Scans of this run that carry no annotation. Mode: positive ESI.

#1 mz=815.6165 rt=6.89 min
184.0732:13
185.0760:3
186.0770:3
187.0803:1
369.3540:1
370.3543:1
463.3282:1
759.5669:4
786.6006:14
787.6138:1
810.5960:12
811.6089:1
815.6204:100

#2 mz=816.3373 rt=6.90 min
184.0736:52
185.0748:7
369.3560:11
633.5403:9
758.5707:5
786.5986:89
787.6019:98
787.6468:8
788.6030:7
799.5823:4
810.5964:99
811.6025:100
811.6708:5
812.6025:18

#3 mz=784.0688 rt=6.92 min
125.0015:4
184.0739:100
185.0777:6
369.3518:26
383.3604:8
399.1996:4
749.5389:7
760.5881:5
761.5853:5
761.5981:4
762.5754:7
762.6170:4
764.6280:7
765.6413:8

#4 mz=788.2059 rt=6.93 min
125.0000:5
184.0737:100
185.0768:27
186.0780:7
785.0723:3
786.0764:3

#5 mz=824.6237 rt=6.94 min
162.9554:2
184.0741:16
198.0891:2
369.3529:4
603.5314:1
608.5692:3
641.4789:1
765.4808:23
806.5540:1
806.5825:2
807.5849:2
811.6096:2
821.9570:1
824.6125:100

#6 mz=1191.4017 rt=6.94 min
184.0732:7
786.5994:100
787.6031:19
788.6073:2
808.5784:5
809.5862:5
810.5991:51
811.6019:8
1191.3875:10

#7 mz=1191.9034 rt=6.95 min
184.0733:8
786.5998:100
787.6039:57
788.6046:6
808.5843:3
809.5861:4
810.5994:51
811.6029:29
812.6089:4
1191.8881:8

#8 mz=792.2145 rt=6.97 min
184.0730:53
369.3524:100
370.3491:15
603.5331:26
607.5532:20
630.5999:16
733.5253:34
734.5773:14
739.5184:36
774.5969:14
775.6140:15
786.5828:16
786.6138:20
787.6009:34

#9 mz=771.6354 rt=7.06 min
184.0732:45
367.2061:5
369.3513:80
370.3553:100
383.3658:4
384.3701:5
385.2065:8
386.2151:4
403.2139:12
604.4764:5
704.5646:5
718.5505:6
736.5592:17
754.5554:18

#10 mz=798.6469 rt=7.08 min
149.0235:1
184.0734:18
185.0763:3
317.2119:1
335.2217:1
369.3507:19
391.2837:4
397.3821:1
603.4737:1
685.5537:2
703.5648:1
745.5731:1
763.5784:1
798.6382:100

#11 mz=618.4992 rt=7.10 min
135.1153:3
299.2621:3
368.1606:3
369.3522:100
383.3634:8
397.3811:5
525.4188:6
540.4380:8
558.4512:4
583.4781:20
600.4944:3
601.4771:3
601.5220:6
618.4993:21

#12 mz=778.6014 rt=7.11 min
161.1320:1
184.0728:3
339.1947:1
357.2086:2
369.3525:33
375.2208:2
505.3553:1
577.5207:1
720.5712:1
720.6079:3
725.5494:3
743.5656:14
761.5724:3
778.5989:100

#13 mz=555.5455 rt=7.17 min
264.2677:15
265.2703:30
266.2747:22
267.2770:8
283.2828:3
284.2855:4
369.3523:4
370.3543:11
507.5242:3
517.5145:3
519.5221:8
535.5286:8
537.5294:100
555.5425:18

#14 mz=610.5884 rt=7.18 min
59.0629:18
135.1179:1
161.1368:1
264.2696:2
313.2624:1
355.0685:1
369.3519:18
370.3581:1
516.5074:1
534.5172:2
552.5214:1
575.5063:1
593.4557:1
610.5868:100

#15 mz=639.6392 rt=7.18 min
88.1134:41
264.2701:7
370.3551:9
454.2371:5
509.2852:4
510.2896:6
534.5029:5
534.5223:22
552.5326:19
566.3633:7
621.2949:6
622.3146:21
622.4132:14
639.6398:100

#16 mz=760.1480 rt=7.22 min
124.9994:3
184.0730:100
185.0747:4
391.2094:3
741.6129:2
742.5979:2

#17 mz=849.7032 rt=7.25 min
184.0733:10
762.5955:100
791.6218:2

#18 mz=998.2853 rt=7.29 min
223.0608:1
266.9991:1
281.0532:3
297.0831:1
341.0192:4
355.0697:16
371.1018:18
415.0359:1
429.0898:12
445.1210:11
503.1082:6
519.1428:2
963.2448:8
998.2900:100

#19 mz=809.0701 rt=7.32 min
184.0726:63
369.3538:11
397.3879:4
579.5250:6
580.5378:29
625.5682:22
721.5563:21
749.5280:4
749.5652:28
762.5932:13
774.5769:4
784.5755:12
788.6152:100
789.6218:33

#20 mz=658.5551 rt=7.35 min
201.1651:6
203.1795:4
267.2082:6
269.2248:9
285.2209:11
287.2376:11
337.2732:48
339.2891:49
359.2568:8
361.2692:9
369.3537:21
593.3738:4
623.5030:100
641.5109:77

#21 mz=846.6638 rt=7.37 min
184.0733:12
788.6149:100
846.6526:61

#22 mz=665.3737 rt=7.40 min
159.0824:7
215.1428:9
223.0542:5
241.0658:4
279.1187:5
305.0334:5
315.1411:10
361.0923:9
369.3523:5
417.1566:15
511.1985:22
567.2637:100
623.3235:64
665.3737:96

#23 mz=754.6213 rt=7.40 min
147.1164:3
161.1318:3
243.2111:2
315.1968:2
333.2061:6
351.2167:5
369.2277:3
369.3516:100
370.3547:5
385.2024:2
613.5543:7
701.5512:5
719.5594:16
737.5665:5

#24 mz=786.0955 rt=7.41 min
124.9991:2
184.0736:100
369.3537:3
767.6476:2

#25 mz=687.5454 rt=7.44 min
215.1764:8
247.2531:8
299.2053:8
301.2093:9
367.3376:9
369.3488:100
370.3548:92
371.3589:22
383.3293:87
384.3332:37
385.3434:33
609.4671:11
669.5276:9
669.5629:12

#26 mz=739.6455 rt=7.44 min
147.1163:3
161.1312:3
299.1992:4
300.2035:2
317.2100:7
318.2136:5
335.2210:6
336.2239:5
368.3386:3
369.3515:76
370.3550:100
686.5567:15
704.5671:16
722.5756:4

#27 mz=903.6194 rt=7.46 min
219.1742:26
362.1757:6
564.3387:7
581.3491:4
596.4715:3
686.3965:3
742.4387:4
743.4466:8
799.5098:44
816.6397:17
850.6965:96
868.6992:13
885.6486:3
903.6288:100

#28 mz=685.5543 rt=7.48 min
161.1331:3
243.2129:2
299.1982:6
317.2112:7
367.3363:3
369.3503:57
383.3298:98
667.5464:8
685.5541:100

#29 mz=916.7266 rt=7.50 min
277.2156:6
293.2112:3
589.4860:16
605.4763:16
625.4403:3
627.4653:1
643.4572:25
759.5716:2
815.6488:2
863.6772:9
881.6846:49
898.7103:3
899.6930:41
916.7166:100

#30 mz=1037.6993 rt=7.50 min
219.1736:28
325.1789:9
550.3257:12
566.3210:18
728.4231:20
766.4740:21
784.4832:16
834.4692:17
890.5348:17
916.5819:12
946.5967:30
1002.6511:80
1020.6684:37
1037.7009:100

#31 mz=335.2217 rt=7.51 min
91.0588:19
98.9748:10
109.0663:5
131.0877:6
133.1072:6
135.0839:17
137.0583:9
149.0239:37
183.1220:10
256.9673:20
299.1985:32
299.2229:9
317.2178:22
335.2189:100

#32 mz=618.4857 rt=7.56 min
135.1100:2
147.1148:2
161.0987:2
161.1325:2
175.1463:3
189.0914:4
243.2154:2
250.1431:21
259.2435:4
283.2692:2
369.3539:30
601.3730:2
601.4665:4
618.4882:100

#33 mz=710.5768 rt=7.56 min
133.1040:4
289.1846:4
307.1915:5
325.1923:4
365.3188:4
369.3515:58
370.3599:4
383.3293:13
437.2870:8
549.4885:11
577.5032:8
669.2381:8
693.5574:10
710.5740:100

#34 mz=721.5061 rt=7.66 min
59.0629:6
317.2149:1
353.2316:1
368.3461:1
369.3534:11
370.3557:12
576.4869:1
580.5381:4
602.5214:1
668.5468:5
686.5573:2
703.5640:1
719.1841:1
721.5078:100

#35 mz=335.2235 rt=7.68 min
67.0570:15
91.0562:18
121.0659:17
145.1029:20
147.0674:18
149.0221:66
169.1005:20
243.2084:18
256.9687:64
281.1885:38
289.2125:45
299.1934:42
299.2096:39
317.2089:100

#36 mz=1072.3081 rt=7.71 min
184.0743:5
341.0220:4
355.0717:12
371.1017:17
429.0876:10
445.1168:8
503.0959:3
612.5978:3
664.4580:8
665.4626:4
681.4808:4
1037.2513:7
1037.2803:5
1072.3035:100

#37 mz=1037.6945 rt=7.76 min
217.1591:2
219.1742:8
381.2427:5
564.3400:2
616.2979:2
672.3663:6
684.3649:1
728.4247:14
778.4092:4
834.4656:10
890.5276:4
946.5903:29
1002.6625:4
1037.6923:100

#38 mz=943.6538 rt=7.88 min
219.1734:73
320.1245:6
362.1732:7
564.3423:18
576.5063:7
632.3326:8
743.4488:7
782.5137:8
799.5128:31
826.5316:10
890.7050:6
908.7068:13
926.7211:7
943.6543:100

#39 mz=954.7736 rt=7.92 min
545.4293:2
575.5054:3
599.5021:5
619.4686:6
901.7248:100
919.7329:12
954.7637:44

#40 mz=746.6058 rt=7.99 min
147.1165:3
161.1315:3
243.2107:2
325.2163:7
343.2252:3
369.3516:100
693.5587:20
711.5711:7
746.5962:58

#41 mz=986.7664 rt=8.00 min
369.3522:3
370.3549:2
550.3184:4
575.5042:3
577.5190:15
601.5171:4
603.5295:3
669.4808:4
695.4962:2
933.7184:12
951.7250:12
968.7266:2
969.7337:4
986.7622:100

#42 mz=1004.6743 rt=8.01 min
340.2989:7
369.3496:12
550.3215:24
577.5022:7
577.5186:8
577.5410:8
579.5165:8
579.5407:7
951.7361:100
969.7423:15
986.6984:14
987.7294:12
987.7624:22
1004.6797:75

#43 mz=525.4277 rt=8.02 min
135.1231:9
184.0656:31
275.0483:4
369.3491:100
385.3311:5

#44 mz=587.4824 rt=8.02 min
135.1171:4
147.1155:4
151.1451:4
203.1831:5
219.2081:3
229.1991:4
247.2433:6
259.2414:4
287.2743:5
313.2729:9
369.3501:94
370.3507:9
552.5065:46
587.4770:100

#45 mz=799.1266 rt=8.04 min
149.0233:18
184.0744:39
264.2627:20
369.3492:46
370.3543:35
391.2898:72
392.2926:20
397.3938:20
465.3106:21
465.3578:32
467.3906:32
618.6058:25
780.6577:66
780.7026:100

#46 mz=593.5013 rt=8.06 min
219.2134:2
223.1378:7
225.1479:2
369.3490:33
370.3574:79
371.3656:46
576.2372:7
576.5879:11
593.5017:100

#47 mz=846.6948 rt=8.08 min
184.0735:2
282.2779:4
369.3521:2
547.3937:6
573.4108:4
577.5109:2
603.5354:4
640.2809:3
666.6389:28
684.6483:62
759.5814:1
811.6590:3
829.6605:4
846.6846:100

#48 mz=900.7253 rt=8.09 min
184.0733:2
277.2176:4
571.4700:2
575.5037:3
585.4501:2
589.4847:8
611.4706:2
627.4600:8
813.6743:4
842.6761:4
847.6912:3
865.6939:13
883.6997:40
900.7194:100

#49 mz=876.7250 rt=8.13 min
184.0739:6
219.1768:3
369.3528:5
547.4696:12
561.4449:7
587.4562:3
613.4818:14
717.5639:12
816.5692:4
823.6710:3
841.6917:18
859.6444:6
868.6792:4
876.7177:100

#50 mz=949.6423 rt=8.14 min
199.0752:2
219.1741:21
255.1376:8
311.2009:7
367.2599:2
658.3781:2
708.3597:2
764.4305:5
820.4919:12
876.5473:17
914.6924:2
931.7155:1
932.6152:18
949.6442:100

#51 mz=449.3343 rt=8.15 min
59.0632:100
60.9031:5
449.3354:71

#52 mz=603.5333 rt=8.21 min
95.0874:1
109.1008:2
135.1171:3
161.1452:2
175.1443:2
233.2196:3
235.1308:4
243.2143:2
245.2280:2
257.2300:2
299.2690:2
369.3511:57
370.4113:2
603.5310:100

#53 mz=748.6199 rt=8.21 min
317.2117:8
369.3517:55
371.3522:5
383.3619:6
397.3823:19
603.5302:7
603.5540:5
607.5816:4
695.5763:16
713.5613:4
713.5840:13
731.5126:5
731.5838:13
748.6101:100

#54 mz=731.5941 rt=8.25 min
147.1163:1
155.1431:1
161.1364:2
175.1426:3
293.2061:1
317.2118:1
335.2237:2
369.3474:14
370.3505:14
383.3460:3
397.3804:14
562.4670:2
678.6053:1
731.5974:100

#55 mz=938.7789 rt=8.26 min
149.0241:18
149.0600:5
167.0315:5
167.0700:4
261.1439:7
279.1606:11
391.2826:100
408.3132:5
419.3521:29
475.4131:43
531.4659:7
548.5046:56
639.3637:6
921.7505:10

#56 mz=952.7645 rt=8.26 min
307.2043:2
337.2716:2
575.5018:39
601.5132:3
615.4990:2
637.4850:5
661.4792:8
779.6306:2
817.6337:2
819.6481:2
899.7100:31
917.7224:24
935.7231:4
952.7550:100

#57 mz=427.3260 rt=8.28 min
86.0978:2
162.9467:17
180.9561:2
180.9697:1
184.0771:7
198.9716:2
222.0210:3
240.0326:5
264.2684:11
388.7887:2
410.3247:3
416.9928:3
418.3233:28
427.3282:100

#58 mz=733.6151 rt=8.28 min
319.2328:9
347.1812:21
369.3497:90
370.3550:100
383.3606:19
383.3781:11
397.3813:29
398.3848:41
398.4075:12
698.5492:12
715.6124:20
716.5096:24
716.5330:17
716.6099:27

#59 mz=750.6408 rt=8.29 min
301.2163:4
319.2284:3
369.3519:16
383.3682:7
397.3828:100
565.4577:5
615.5114:2
697.5907:13
715.6031:9
733.5820:3
750.6299:53

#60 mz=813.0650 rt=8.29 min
184.0735:18
252.2651:2
264.2671:26
369.3523:6
453.3606:5
479.3922:3
577.5125:3
614.6292:13
616.6376:3
632.6340:49
650.6397:7
777.6574:3
794.6852:100
795.6873:6

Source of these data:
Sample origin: Rattus norvegicus
Time: 52 weeks of diet
Method: reversed phase LC-QTOF
Material: plasma
Genotype: low capacity runner
Treatment: caloric restriction 40%
Feeding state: Fast
Dataset: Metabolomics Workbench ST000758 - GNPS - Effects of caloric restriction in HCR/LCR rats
